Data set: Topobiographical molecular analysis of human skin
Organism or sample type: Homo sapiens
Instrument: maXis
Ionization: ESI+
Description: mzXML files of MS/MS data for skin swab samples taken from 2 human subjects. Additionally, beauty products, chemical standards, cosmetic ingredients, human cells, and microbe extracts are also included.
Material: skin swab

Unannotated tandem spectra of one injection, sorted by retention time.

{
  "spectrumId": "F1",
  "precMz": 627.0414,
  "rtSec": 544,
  "ions": {"173.155": 100, "231.195": 81, "117.090": 74, "298.742": 67, "233.177": 59, "269.718": 54, "327.759": 49, "356.783": 49, "291.208": 43, "625.131": 40, "624.451": 39, "625.457": 39, "301.214": 38, "241.200": 37, "347.282": 35, "243.176": 35, "445.372": 33, "423.362": 30, "405.352": 27, "175.134": 26, "619.474": 26, "174.159": 25}
}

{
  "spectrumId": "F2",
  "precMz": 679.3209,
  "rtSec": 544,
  "ions": {"365.136": 100, "337.104": 50, "366.139": 32, "338.107": 11, "367.141": 9, "283.260": 5, "439.196": 5, "339.110": 4, "663.458": 4, "677.492": 3, "233.171": 3}
}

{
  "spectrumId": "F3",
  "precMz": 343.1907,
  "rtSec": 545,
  "ions": {"163.075": 100, "105.033": 34, "164.080": 22, "106.036": 7, "208.063": 6, "293.154": 6, "135.040": 5, "223.139": 5, "291.203": 5, "341.261": 5}
}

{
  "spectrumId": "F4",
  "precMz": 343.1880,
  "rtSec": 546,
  "ions": {"163.075": 100, "105.034": 22, "164.079": 16, "326.981": 4, "217.080": 3, "240.249": 3, "277.078": 3, "106.032": 3}
}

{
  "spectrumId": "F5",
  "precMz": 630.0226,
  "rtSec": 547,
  "ions": {"627.478": 100, "626.973": 73, "173.154": 52, "231.195": 50, "298.738": 36, "627.976": 35, "269.718": 35, "233.174": 33, "115.112": 28, "214.149": 26, "290.237": 26, "243.179": 22, "628.471": 21, "117.091": 20, "289.240": 19, "270.221": 19, "241.191": 17, "283.262": 17, "327.761": 17, "175.133": 15, "424.330": 15, "443.854": 15}
}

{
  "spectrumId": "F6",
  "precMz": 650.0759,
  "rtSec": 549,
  "ions": {"337.105": 100, "338.107": 20, "648.430": 6, "339.110": 4}
}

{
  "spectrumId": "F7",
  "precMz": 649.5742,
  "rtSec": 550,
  "ions": {"337.104": 100, "338.107": 33, "646.458": 7, "646.961": 5, "173.155": 4, "339.110": 3, "640.991": 3}
}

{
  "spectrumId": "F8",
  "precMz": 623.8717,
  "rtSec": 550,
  "ions": {"173.152": 100, "117.090": 69, "298.741": 67, "620.956": 57, "619.774": 53, "115.112": 52, "327.755": 51, "617.809": 51, "269.718": 48, "233.176": 42, "270.729": 42, "175.132": 40, "619.121": 38, "617.469": 35, "328.268": 32, "231.197": 30, "365.285": 30, "270.215": 28, "405.317": 28, "289.234": 27, "621.418": 27, "463.353": 25}
}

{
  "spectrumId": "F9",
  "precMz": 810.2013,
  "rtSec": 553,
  "ions": {"365.134": 100, "231.195": 55, "283.260": 48, "808.668": 48, "173.156": 46, "175.132": 44, "337.103": 38, "791.606": 36, "233.173": 35, "185.130": 33, "518.873": 31, "117.092": 30, "276.913": 29, "133.090": 28, "161.097": 27, "177.157": 27, "807.541": 27, "804.575": 26, "808.551": 26, "145.023": 25, "293.890": 25, "357.776": 25}
}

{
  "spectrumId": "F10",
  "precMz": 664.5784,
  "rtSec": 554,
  "ions": {"656.498": 100, "173.154": 98, "661.476": 96, "271.183": 91, "321.106": 78, "662.519": 71, "353.077": 69, "657.841": 69, "191.154": 64, "141.095": 62, "365.139": 62, "489.444": 62, "662.849": 60, "313.269": 58, "311.238": 56, "217.089": 53, "227.202": 53, "233.171": 53, "269.242": 53, "330.243": 53, "427.294": 53, "446.329": 53}
}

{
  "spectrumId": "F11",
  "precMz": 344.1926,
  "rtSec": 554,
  "ions": {"163.074": 100, "105.033": 32, "164.078": 13, "261.113": 7, "107.035": 7, "311.224": 7, "104.996": 6, "175.957": 6, "107.965": 6, "177.112": 6, "119.087": 6, "192.940": 5, "193.119": 5, "273.187": 5, "293.205": 5}
}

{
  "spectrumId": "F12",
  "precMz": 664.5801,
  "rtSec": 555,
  "ions": {"655.992": 100, "656.504": 92, "658.456": 86, "173.157": 80, "117.091": 70, "243.174": 58, "662.537": 50, "233.174": 49, "365.135": 46, "662.473": 46, "351.119": 43, "356.776": 43, "661.460": 43, "337.088": 42, "543.371": 42, "336.775": 39, "271.194": 38, "353.090": 38, "662.167": 38, "335.328": 37, "660.977": 37, "189.115": 34}
}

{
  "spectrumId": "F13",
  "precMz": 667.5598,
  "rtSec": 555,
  "ions": {"664.510": 100, "665.509": 72, "665.010": 71, "656.506": 38, "666.013": 29, "655.997": 26, "173.154": 25, "115.110": 18, "233.177": 14, "337.119": 13, "117.093": 12, "270.211": 12, "353.229": 11, "365.137": 10, "656.995": 9, "658.961": 9, "132.090": 9, "327.765": 9, "657.494": 9, "369.265": 9, "434.919": 9, "497.322": 9}
}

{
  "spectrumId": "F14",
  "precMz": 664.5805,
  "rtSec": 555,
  "ions": {"655.997": 100, "656.498": 98, "115.111": 80, "117.091": 72, "173.154": 69, "365.136": 52, "175.132": 41, "657.007": 39, "232.198": 34, "657.486": 34, "661.469": 34, "658.024": 31, "115.075": 28, "231.194": 28, "233.176": 28, "387.267": 24, "429.274": 24, "337.103": 24, "587.196": 23, "255.157": 22, "174.153": 22, "271.191": 22}
}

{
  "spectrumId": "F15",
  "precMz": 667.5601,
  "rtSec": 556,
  "ions": {"664.511": 100, "665.013": 99, "665.512": 40, "666.012": 25, "655.999": 24, "117.090": 18, "173.153": 17, "115.112": 14, "231.199": 13, "656.504": 11, "659.475": 9, "233.178": 7, "325.180": 7, "289.234": 6, "658.991": 6, "621.418": 6, "658.140": 5, "664.318": 5, "665.176": 5, "363.261": 5, "619.435": 5, "663.833": 5}
}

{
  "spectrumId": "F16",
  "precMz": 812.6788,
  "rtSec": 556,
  "ions": {"810.114": 100, "809.613": 88, "810.625": 55, "365.138": 51, "811.119": 40, "173.153": 37, "174.160": 19, "801.132": 15, "233.177": 15, "157.122": 14, "284.264": 13, "809.705": 13, "115.109": 12, "675.453": 11, "291.234": 10, "231.193": 10, "258.152": 9, "810.511": 9, "283.266": 9, "387.289": 9, "407.302": 9, "809.091": 9}
}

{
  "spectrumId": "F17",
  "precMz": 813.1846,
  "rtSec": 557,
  "ions": {"810.117": 100, "810.613": 86, "809.610": 58, "365.137": 37, "811.112": 22, "811.619": 22, "175.135": 18, "366.135": 17, "117.090": 16, "173.152": 16, "231.200": 12, "810.859": 10, "407.299": 9, "810.233": 9, "810.916": 9, "291.210": 9, "356.777": 8, "713.573": 8, "730.637": 7, "810.355": 7, "270.221": 7, "272.186": 7}
}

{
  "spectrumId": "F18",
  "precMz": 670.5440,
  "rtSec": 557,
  "ions": {"667.491": 100, "666.988": 98, "667.992": 61, "668.494": 30, "173.156": 14, "658.975": 10, "668.994": 10, "117.090": 7, "659.474": 7, "115.111": 7, "214.154": 5, "427.309": 5, "369.264": 4, "365.132": 4, "545.385": 4, "658.476": 4, "301.215": 4, "253.220": 3, "666.210": 3, "666.549": 3, "666.891": 3, "313.201": 3}
}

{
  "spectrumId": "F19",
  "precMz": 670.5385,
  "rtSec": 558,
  "ions": {"667.489": 100, "666.989": 89, "667.992": 85, "668.491": 19, "173.153": 12, "668.986": 11, "115.112": 9, "330.743": 6, "658.980": 5, "658.463": 4, "117.091": 4, "659.467": 4, "214.155": 3, "231.192": 3, "272.704": 3, "447.303": 3}
}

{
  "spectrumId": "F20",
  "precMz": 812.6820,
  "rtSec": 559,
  "ions": {"810.118": 100, "809.612": 73, "810.622": 59, "811.121": 49, "365.137": 32, "173.153": 17, "115.110": 12, "499.334": 7, "231.198": 7, "175.134": 6, "809.691": 6, "366.138": 6, "801.093": 5, "116.114": 5, "291.219": 4, "232.194": 4, "174.156": 4, "482.380": 4, "117.090": 3, "283.265": 3, "337.112": 3, "338.098": 3}
}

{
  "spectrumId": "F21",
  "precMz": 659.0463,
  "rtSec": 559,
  "ions": {"655.994": 100, "173.153": 81, "656.499": 60, "656.998": 52, "115.110": 34, "233.172": 30, "231.193": 24, "298.742": 22, "175.132": 20, "232.196": 16, "655.497": 15, "174.156": 14, "214.156": 13, "272.195": 13, "311.214": 12, "327.755": 12, "269.722": 12, "309.277": 11, "429.282": 11, "657.495": 11, "657.452": 11, "307.254": 10}
}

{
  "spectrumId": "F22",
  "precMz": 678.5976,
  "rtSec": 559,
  "ions": {"365.136": 100, "337.105": 48, "366.138": 25, "338.107": 11, "367.141": 5, "283.266": 4}
}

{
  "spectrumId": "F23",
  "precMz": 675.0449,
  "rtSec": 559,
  "ions": {"365.135": 100, "337.104": 45, "671.474": 7, "283.267": 6, "366.140": 6, "672.495": 4, "269.249": 4, "338.104": 4, "115.112": 3}
}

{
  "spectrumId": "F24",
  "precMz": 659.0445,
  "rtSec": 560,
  "ions": {"655.995": 100, "656.497": 92, "173.153": 62, "657.002": 45, "115.112": 42, "231.195": 42, "289.237": 22, "657.496": 22, "269.722": 21, "301.218": 21, "272.195": 19, "356.781": 18, "309.282": 17, "174.159": 15, "359.260": 15, "233.174": 15, "241.196": 15, "299.237": 14, "117.090": 14, "298.739": 14, "175.130": 13, "243.179": 13}
}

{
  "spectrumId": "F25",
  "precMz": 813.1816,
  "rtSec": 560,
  "ions": {"810.114": 100, "810.619": 70, "809.614": 53, "173.152": 25, "811.119": 23, "365.135": 21, "231.196": 16, "115.111": 14, "499.339": 14, "117.089": 10, "289.237": 9, "811.620": 8, "811.532": 8, "811.459": 7, "283.261": 6, "810.216": 6, "810.749": 6, "175.134": 5, "233.172": 5, "811.508": 5, "387.269": 5, "500.341": 5}
}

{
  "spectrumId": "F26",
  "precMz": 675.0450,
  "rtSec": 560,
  "ions": {"365.136": 100, "337.104": 41, "366.135": 6, "283.263": 5, "670.959": 5, "670.005": 4}
}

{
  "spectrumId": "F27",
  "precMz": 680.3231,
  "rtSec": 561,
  "ions": {"365.137": 100, "337.105": 54, "366.140": 23, "338.108": 9, "367.139": 6, "678.455": 5, "677.453": 4, "678.528": 4, "173.152": 3}
}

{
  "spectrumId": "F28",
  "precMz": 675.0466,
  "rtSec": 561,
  "ions": {"365.135": 100, "337.105": 67, "672.511": 6, "366.138": 5, "673.457": 5, "338.115": 4, "671.447": 4, "666.461": 4, "243.095": 4, "283.266": 4, "309.283": 4, "633.407": 4, "671.485": 3}
}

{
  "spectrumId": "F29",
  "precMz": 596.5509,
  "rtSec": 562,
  "ions": {"411.362": 100, "412.366": 22, "295.188": 20, "594.509": 16, "195.100": 14, "594.630": 12, "259.169": 11, "133.106": 11, "296.199": 11, "177.099": 10, "153.096": 10, "311.259": 9, "107.045": 9, "121.100": 9, "125.059": 9, "191.176": 9, "213.101": 9, "251.128": 9, "593.471": 9, "118.087": 8, "157.102": 8, "594.290": 8}
}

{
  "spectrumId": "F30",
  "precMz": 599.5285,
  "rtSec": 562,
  "ions": {"411.363": 100, "412.366": 39, "365.135": 17, "295.193": 15, "413.366": 9, "135.120": 8, "195.100": 7, "296.192": 7, "261.113": 7, "597.440": 7, "123.939": 6, "177.175": 6, "299.262": 6, "137.132": 5, "179.065": 5, "277.177": 5, "107.048": 5, "137.055": 5, "152.114": 5, "254.200": 5, "349.261": 5, "134.104": 5}
}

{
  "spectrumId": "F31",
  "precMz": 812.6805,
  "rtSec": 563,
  "ions": {"810.116": 100, "809.615": 79, "810.619": 57, "811.118": 27, "173.154": 14, "365.139": 11, "115.112": 9, "117.092": 7, "231.196": 6, "298.735": 4, "175.136": 4, "366.139": 3, "808.686": 3, "185.132": 3, "356.784": 3}
}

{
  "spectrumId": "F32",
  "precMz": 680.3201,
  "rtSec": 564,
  "ions": {"365.136": 100, "337.104": 57, "366.140": 26, "338.108": 12, "367.140": 6, "141.114": 5, "663.463": 4, "174.158": 3, "339.112": 3}
}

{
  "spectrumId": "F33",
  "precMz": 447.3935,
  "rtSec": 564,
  "ions": {"149.023": 100, "167.032": 44, "150.026": 13, "121.028": 11, "141.163": 10, "168.035": 10, "365.139": 10, "433.201": 9, "307.186": 7, "243.943": 6, "142.171": 6, "192.948": 5, "404.311": 5, "148.984": 5, "137.104": 5, "107.961": 5, "228.959": 5, "294.934": 5, "405.361": 5, "444.318": 4, "337.097": 3}
}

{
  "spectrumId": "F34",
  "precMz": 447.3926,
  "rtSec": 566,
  "ions": {"149.023": 100, "167.034": 44, "365.135": 22, "256.258": 11, "150.026": 9, "141.164": 8, "427.377": 8, "243.939": 8, "301.212": 8, "193.083": 8, "227.130": 8, "409.259": 8, "338.105": 7, "444.295": 7, "123.937": 7, "142.117": 7, "168.034": 7, "276.903": 7, "444.265": 7, "444.330": 7, "307.191": 6, "433.200": 6}
}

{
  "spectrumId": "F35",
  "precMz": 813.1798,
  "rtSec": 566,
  "ions": {"810.115": 100, "809.613": 91, "810.617": 74, "365.134": 45, "173.153": 32, "811.118": 27, "115.110": 20, "366.140": 16, "811.619": 15, "117.091": 14, "233.172": 9, "175.129": 9, "231.193": 8, "809.682": 8, "311.270": 5, "810.769": 5, "487.319": 5, "481.367": 5, "561.433": 5, "801.599": 5, "803.600": 5, "284.270": 4}
}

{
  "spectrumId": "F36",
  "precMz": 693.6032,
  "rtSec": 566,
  "ions": {"115.111": 100, "173.150": 98, "337.100": 84, "165.096": 68, "691.528": 68, "243.168": 64, "354.826": 61, "117.100": 57, "381.109": 57, "398.674": 57, "369.036": 55, "584.968": 55, "133.086": 52, "353.081": 52, "380.921": 52, "690.124": 52, "691.020": 52, "351.218": 50, "522.089": 50, "685.518": 50, "691.611": 50, "165.119": 48}
}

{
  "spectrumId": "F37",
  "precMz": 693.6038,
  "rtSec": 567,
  "ions": {"381.109": 100, "117.092": 69, "226.950": 62, "309.277": 40, "115.109": 37, "255.233": 33, "690.614": 33, "693.600": 30, "267.727": 28, "252.880": 27, "299.733": 27, "380.172": 27, "125.068": 26, "298.743": 26, "366.143": 26, "118.091": 25, "232.195": 25, "687.483": 25, "365.132": 24, "416.949": 24, "435.139": 24, "690.699": 23}
}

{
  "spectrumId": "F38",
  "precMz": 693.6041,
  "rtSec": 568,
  "ions": {"381.114": 100, "685.527": 99, "173.152": 97, "233.175": 85, "117.089": 75, "688.005": 75, "115.112": 72, "691.481": 62, "686.015": 60, "255.232": 59, "231.187": 49, "299.240": 48, "691.545": 43, "353.080": 41, "685.021": 38, "690.484": 38, "691.886": 36, "367.137": 35, "365.131": 34, "382.121": 33, "383.121": 33, "377.226": 32}
}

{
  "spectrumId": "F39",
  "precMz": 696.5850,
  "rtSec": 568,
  "ions": {"693.530": 100, "694.033": 80, "694.532": 32, "695.030": 17, "685.523": 13, "233.172": 10, "685.016": 8, "173.149": 7, "429.279": 7, "243.181": 7, "332.266": 6, "686.016": 6, "546.411": 6, "117.090": 6, "165.165": 6, "291.212": 6, "487.326": 6, "175.134": 5, "365.137": 5, "214.159": 5, "379.277": 5, "694.662": 4}
}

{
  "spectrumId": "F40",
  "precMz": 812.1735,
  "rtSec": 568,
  "ions": {"810.113": 100, "809.613": 95, "810.619": 94, "173.153": 26, "231.194": 16, "115.112": 15, "117.091": 13, "175.132": 12, "808.680": 11, "233.171": 10, "365.136": 9, "801.598": 8, "289.237": 7, "312.221": 6, "371.238": 5, "369.253": 5, "810.045": 5, "429.278": 5, "284.272": 5, "503.384": 4, "304.797": 4, "485.358": 4}
}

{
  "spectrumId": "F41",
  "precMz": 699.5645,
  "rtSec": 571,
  "ions": {"696.509": 100, "697.012": 49, "696.008": 44, "697.512": 21, "697.569": 6, "115.112": 6, "309.279": 5, "687.998": 5, "173.154": 4, "185.130": 4, "698.004": 4, "117.091": 3, "696.802": 3}
}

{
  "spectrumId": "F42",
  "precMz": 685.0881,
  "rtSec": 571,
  "ions": {"173.153": 100, "115.110": 66, "231.193": 60, "365.132": 58, "298.743": 44, "683.492": 44, "269.718": 35, "683.159": 35, "307.744": 32, "367.150": 32, "327.760": 32, "682.832": 31, "174.154": 30, "233.178": 29, "272.701": 28, "338.108": 28, "339.110": 28, "347.279": 27, "116.117": 26, "291.220": 25, "366.282": 25, "682.166": 21}
}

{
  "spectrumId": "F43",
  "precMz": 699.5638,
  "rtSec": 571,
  "ions": {"696.511": 100, "696.009": 71, "697.012": 55, "697.517": 23, "698.008": 10, "687.994": 6, "687.494": 6, "173.153": 5, "309.279": 5, "233.175": 4, "301.224": 4}
}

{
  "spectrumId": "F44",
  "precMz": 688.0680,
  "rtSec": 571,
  "ions": {"685.517": 100, "685.014": 84, "686.014": 58, "173.154": 58, "115.112": 55, "231.195": 51, "117.090": 45, "298.742": 38, "243.175": 37, "686.523": 32, "684.828": 29, "269.722": 21, "685.174": 20, "328.267": 19, "232.196": 18, "429.291": 18, "543.399": 18, "347.274": 18, "233.177": 17, "301.219": 17, "365.133": 16, "676.513": 16}
}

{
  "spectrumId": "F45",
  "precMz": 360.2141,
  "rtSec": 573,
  "ions": {"163.075": 100, "105.033": 35, "164.078": 11, "165.083": 3, "106.034": 3}
}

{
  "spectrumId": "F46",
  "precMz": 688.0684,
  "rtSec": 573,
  "ions": {"685.520": 100, "685.017": 95, "173.153": 90, "686.015": 70, "231.196": 58, "115.112": 49, "269.720": 39, "233.176": 33, "328.269": 30, "298.741": 30, "117.091": 29, "686.516": 27, "365.134": 22, "289.235": 21, "185.137": 21, "385.795": 20, "414.820": 19, "243.171": 19, "214.152": 16, "232.205": 16, "356.789": 16, "301.224": 15}
}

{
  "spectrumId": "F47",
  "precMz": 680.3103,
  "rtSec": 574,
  "ions": {"365.136": 100, "337.104": 49, "366.142": 17, "338.105": 9, "175.135": 6, "115.109": 5, "367.140": 3}
}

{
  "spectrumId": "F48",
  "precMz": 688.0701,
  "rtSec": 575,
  "ions": {"685.019": 100, "685.516": 92, "686.016": 52, "173.152": 48, "686.512": 48, "231.194": 35, "269.718": 28, "115.111": 23, "330.237": 22, "272.197": 22, "174.156": 21, "232.197": 21, "233.174": 21, "289.237": 17, "298.743": 16, "385.805": 15, "159.140": 12, "214.156": 12, "684.496": 12, "328.262": 12, "241.202": 11, "424.325": 11}
}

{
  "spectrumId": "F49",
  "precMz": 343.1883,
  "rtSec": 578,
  "ions": {"163.075": 100, "105.033": 41, "164.079": 11, "107.966": 10, "163.044": 7, "261.109": 6, "240.228": 5, "268.163": 4, "271.170": 4, "325.230": 4, "341.264": 4, "120.989": 4, "234.081": 4, "262.187": 4, "341.355": 4, "223.137": 3}
}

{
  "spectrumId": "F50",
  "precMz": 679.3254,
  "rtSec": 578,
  "ions": {"365.136": 100, "337.104": 48, "366.140": 23, "338.104": 14, "339.108": 3}
}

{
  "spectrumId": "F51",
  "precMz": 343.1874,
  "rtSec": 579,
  "ions": {"163.075": 100, "105.034": 25, "164.081": 14, "106.035": 7, "107.964": 6, "192.943": 5, "91.060": 5, "215.946": 4, "139.081": 4, "192.065": 4, "240.235": 4, "123.939": 4, "175.956": 4, "206.986": 4, "341.259": 4, "133.104": 3, "340.397": 3, "309.207": 3}
}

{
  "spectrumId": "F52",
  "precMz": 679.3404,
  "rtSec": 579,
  "ions": {"365.137": 100, "337.106": 50, "366.140": 26, "338.109": 13}
}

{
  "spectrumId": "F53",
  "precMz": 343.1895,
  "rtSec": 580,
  "ions": {"163.075": 100, "105.033": 31, "164.077": 13, "341.268": 7, "233.938": 5, "277.178": 5, "123.077": 5, "146.077": 5, "209.149": 5, "340.393": 5, "261.119": 4, "298.218": 4, "253.143": 4, "147.124": 4, "309.208": 4, "107.973": 4, "114.060": 4, "163.036": 4, "251.173": 4, "106.041": 3}
}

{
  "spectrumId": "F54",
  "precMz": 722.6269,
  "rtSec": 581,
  "ions": {"720.630": 100, "283.261": 96, "117.092": 92, "115.111": 89, "720.535": 89, "173.155": 63, "307.269": 51, "714.035": 51, "328.268": 49, "720.213": 48, "337.103": 45, "424.322": 42, "284.265": 40, "714.540": 40, "231.195": 38, "719.612": 36, "243.935": 34, "298.732": 34, "335.263": 33, "365.140": 33, "719.507": 32, "720.004": 32}
}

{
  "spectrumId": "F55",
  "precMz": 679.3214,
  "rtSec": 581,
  "ions": {"365.136": 100, "337.105": 46, "338.106": 18, "366.139": 17, "367.144": 4, "339.111": 4, "664.454": 4, "233.172": 3, "676.608": 3}
}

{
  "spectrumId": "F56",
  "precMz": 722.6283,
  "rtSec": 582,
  "ions": {"283.263": 100, "173.153": 99, "714.530": 75, "115.110": 68, "714.036": 43, "720.626": 37, "117.091": 29, "269.715": 27, "719.876": 26, "175.134": 25, "337.102": 25, "429.284": 25, "159.139": 24, "366.131": 24, "381.108": 22, "715.043": 22, "720.230": 22, "719.608": 22, "308.260": 20, "719.489": 19, "109.930": 18, "251.185": 17}
}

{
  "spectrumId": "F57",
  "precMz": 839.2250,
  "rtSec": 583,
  "ions": {"173.153": 100, "291.220": 37, "289.235": 34, "227.202": 33, "836.555": 30, "830.102": 29, "454.346": 28, "836.717": 28, "116.114": 27, "563.529": 26, "309.278": 25, "117.091": 23, "127.109": 23, "185.133": 23, "554.364": 23, "243.174": 22, "270.218": 22, "273.703": 22, "395.224": 22, "835.265": 22, "836.935": 22, "115.115": 21}
}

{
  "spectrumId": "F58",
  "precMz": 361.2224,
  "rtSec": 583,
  "ions": {"163.075": 100, "105.033": 32, "164.078": 18, "106.038": 5, "107.969": 3}
}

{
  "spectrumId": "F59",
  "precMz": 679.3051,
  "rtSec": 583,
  "ions": {"365.136": 100, "337.105": 43, "366.139": 23, "338.108": 13, "367.142": 5}
}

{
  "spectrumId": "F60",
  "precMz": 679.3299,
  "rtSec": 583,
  "ions": {"365.136": 100, "337.104": 45, "366.140": 20, "338.107": 11}
}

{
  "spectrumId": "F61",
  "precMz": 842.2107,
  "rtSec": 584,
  "ions": {"839.141": 100, "839.644": 92, "838.632": 88, "173.152": 60, "840.145": 53, "115.111": 22, "233.169": 22, "840.693": 21, "365.142": 20, "840.637": 20, "227.201": 18, "311.214": 18, "228.201": 16, "838.423": 16, "418.298": 15, "680.617": 15, "231.189": 15, "269.715": 15, "282.960": 14, "330.248": 14, "839.298": 13, "756.490": 13}
}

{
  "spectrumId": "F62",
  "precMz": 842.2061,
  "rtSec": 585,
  "ions": {"839.142": 100, "838.640": 35, "839.638": 32, "840.145": 28, "173.152": 24, "231.193": 14, "115.111": 13, "117.093": 10, "840.644": 10, "831.615": 8, "555.394": 8, "840.687": 6, "214.161": 6, "175.136": 6, "248.881": 6, "291.214": 6, "307.242": 6, "313.188": 5, "322.246": 5, "641.942": 5, "174.156": 5, "277.923": 5}
}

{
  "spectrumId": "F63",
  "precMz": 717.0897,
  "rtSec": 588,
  "ions": {"714.537": 100, "231.195": 95, "283.262": 86, "715.043": 86, "173.149": 72, "115.112": 69, "714.038": 69, "233.177": 60, "298.739": 51, "269.717": 46, "117.091": 42, "323.255": 40, "289.232": 39, "501.878": 30, "715.549": 30, "478.840": 29, "185.133": 28, "356.777": 28, "175.134": 27, "385.801": 27, "415.833": 27, "253.247": 26}
}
